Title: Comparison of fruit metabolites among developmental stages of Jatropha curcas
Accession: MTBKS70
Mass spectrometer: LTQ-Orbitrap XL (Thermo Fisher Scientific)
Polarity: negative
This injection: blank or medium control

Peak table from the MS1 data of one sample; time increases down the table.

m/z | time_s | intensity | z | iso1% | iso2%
162.953 | 3321 | 3.5e6 | - | - | -
1069.660 | 3321 | 1.4e5 | - | - | -
1035.837 | 3321 | 1.1e5 | - | - | -
643.317 | 3321 | 8.1e4 | - | - | -
348.094 | 3323 | 9.9e4 | - | - | -
350.109 | 3324 | 1.2e5 | - | - | -
348.108 | 3324 | 9.6e4 | - | - | -
890.358 | 3324 | 7.3e4 | - | - | -
1067.700 | 3328 | 2.7e5 | - | - | -
440.286 | 3328 | 1.3e5 | - | - | -
690.588 | 3328 | 7.6e4 | - | - | -
827.436 | 3328 | 7.5e4 | - | - | -
946.421 | 3330 | 2.3e5 | - | - | -
822.564 | 3330 | 8.0e4 | - | - | -
1138.717 | 3332 | 3.5e5 | - | - | -
1358.169 | 3334 | 1.1e5 | - | - | -
1142.675 | 3339 | 1.4e5 | - | - | -
999.861 | 3339 | 1.2e5 | - | - | -
162.953 | 3348 | 3.3e6 | - | - | -
495.345 | 3350 | 4.2e5 | - | - | -
964.431 | 3350 | 3.5e5 | 1 | 63 | -
597.312 | 3350 | 1.8e5 | - | - | -
485.281 | 3350 | 1.6e5 | - | - | -
257.175 | 3350 | 1.3e5 | - | - | -
904.410 | 3350 | 1.1e5 | - | - | -
1198.740 | 3350 | 8.2e4 | - | - | -
677.548 | 3352 | 3.8e6 | 1 | 36 | 34
573.322 | 3352 | 2.4e6 | 1 | 21 | 39
830.392 | 3352 | 1.9e6 | 1 | 47 | 11
751.567 | 3352 | 1.8e6 | - | - | -
887.457 | 3352 | 1.7e6 | 1 | 22 | -
517.259 | 3352 | 1.3e6 | 1 | 9 | -
723.552 | 3352 | 1.1e6 | 1 | 44 | 6
394.107 | 3352 | 4.0e5 | 1 | 26 | -
527.288 | 3352 | 3.1e5 | - | - | -
651.299 | 3352 | 2.1e5 | 1 | 29 | -
429.212 | 3352 | 1.7e5 | - | - | -
947.423 | 3352 | 1.3e5 | 1 | 42 | -
365.264 | 3352 | 1.2e5 | - | - | -
885.552 | 3352 | 9.5e4 | - | - | -
520.261 | 3352 | 8.6e4 | - | - | -
828.584 | 3352 | 7.5e4 | - | - | -
961.475 | 3352 | 7.4e4 | - | - | -
1036.838 | 3354 | 9.6e4 | - | - | -
464.277 | 3354 | 8.6e4 | - | - | -
1199.686 | 3355 | 1.4e5 | - | - | -
690.588 | 3355 | 7.6e4 | - | - | -
641.555 | 3357 | 9.2e4 | - | - | -
348.094 | 3361 | 1.2e5 | - | - | -
1143.678 | 3370 | 1.1e5 | 1 | 52 | -
1141.720 | 3372 | 8.6e4 | - | - | -
705.569 | 3377 | 8.2e4 | - | - | -
993.680 | 3379 | 3.7e5 | - | - | -
348.094 | 3383 | 1.1e5 | - | - | -
1018.711 | 3383 | 7.6e4 | - | - | -
990.680 | 3384 | 6.0e6 | 1 | 64 | -
519.335 | 3384 | 7.3e5 | - | - | -
808.477 | 3384 | 3.4e5 | - | - | -
1124.665 | 3384 | 1.4e5 | - | - | -
725.560 | 3384 | 1.1e5 | - | - | -
321.173 | 3384 | 1.0e5 | - | - | -
782.425 | 3384 | 8.6e4 | - | - | -
208.063 | 3386 | 3.9e5 | - | - | -
1303.967 | 3386 | 1.7e5 | - | - | -
1035.843 | 3386 | 1.5e5 | - | - | -
1198.684 | 3386 | 1.5e5 | - | - | -
305.115 | 3388 | 1.3e5 | - | - | -
348.108 | 3388 | 1.3e5 | - | - | -
809.480 | 3390 | 1.8e5 | - | - | -
1068.657 | 3390 | 1.7e5 | - | - | -
755.398 | 3390 | 7.6e4 | - | - | -
551.253 | 3394 | 1.9e5 | - | - | -
160.956 | 3395 | 5.3e6 | 1 | 6 | -
304.112 | 3395 | 8.2e5 | - | - | -
757.314 | 3395 | 4.7e5 | - | - | -
1139.720 | 3395 | 2.7e5 | 1 | 48 | -
209.055 | 3395 | 2.0e5 | - | - | -
453.394 | 3395 | 1.2e5 | - | - | -
577.315 | 3395 | 7.2e4 | - | - | -
207.059 | 3397 | 4.4e6 | - | - | -
865.531 | 3397 | 1.6e5 | - | - | -
351.101 | 3397 | 8.5e4 | - | - | -
992.687 | 3399 | 1.1e6 | - | - | -
888.449 | 3399 | 4.3e5 | - | - | -
679.399 | 3399 | 3.0e5 | 1 | 33 | -
549.256 | 3399 | 2.8e5 | - | - | -
322.122 | 3399 | 2.0e5 | - | - | -
869.446 | 3399 | 8.5e4 | - | - | -
886.454 | 3401 | 3.2e6 | - | - | -
753.418 | 3401 | 1.8e5 | - | - | -
1304.969 | 3401 | 9.5e4 | - | - | -
939.563 | 3401 | 9.3e4 | - | - | -
1120.761 | 3401 | 7.9e4 | - | - | -
1216.694 | 3401 | 7.8e4 | - | - | -
905.414 | 3401 | 7.6e4 | - | - | -
826.433 | 3404 | 1.5e5 | - | - | -
550.260 | 3404 | 1.0e5 | - | - | -
759.311 | 3406 | 3.5e5 | 1 | 44 | -
576.323 | 3406 | 1.9e5 | - | - | -
754.394 | 3406 | 1.6e5 | - | - | -
868.443 | 3408 | 1.5e5 | - | - | -
339.199 | 3408 | 1.1e5 | - | - | -
349.098 | 3408 | 8.9e4 | - | - | -
678.396 | 3410 | 8.5e5 | - | - | -
337.205 | 3410 | 1.9e5 | - | - | -
742.504 | 3410 | 1.2e5 | - | - | -
687.576 | 3414 | 9.1e6 | 1 | 43 | 7
761.595 | 3414 | 5.4e6 | 1 | 45 | -
715.590 | 3414 | 1.9e6 | 1 | 44 | -
112.986 | 3414 | 1.6e6 | - | - | -
449.311 | 3414 | 1.1e6 | 1 | 17 | -
505.374 | 3414 | 9.0e5 | 1 | 22 | -
583.351 | 3414 | 7.8e5 | - | - | -
835.614 | 3414 | 6.6e5 | 1 | 57 | -
477.325 | 3414 | 5.5e5 | - | - | -
523.330 | 3414 | 3.0e5 | - | - | -
565.340 | 3414 | 2.9e5 | - | - | -
1088.793 | 3415 | 5.0e5 | 1 | 103 | -
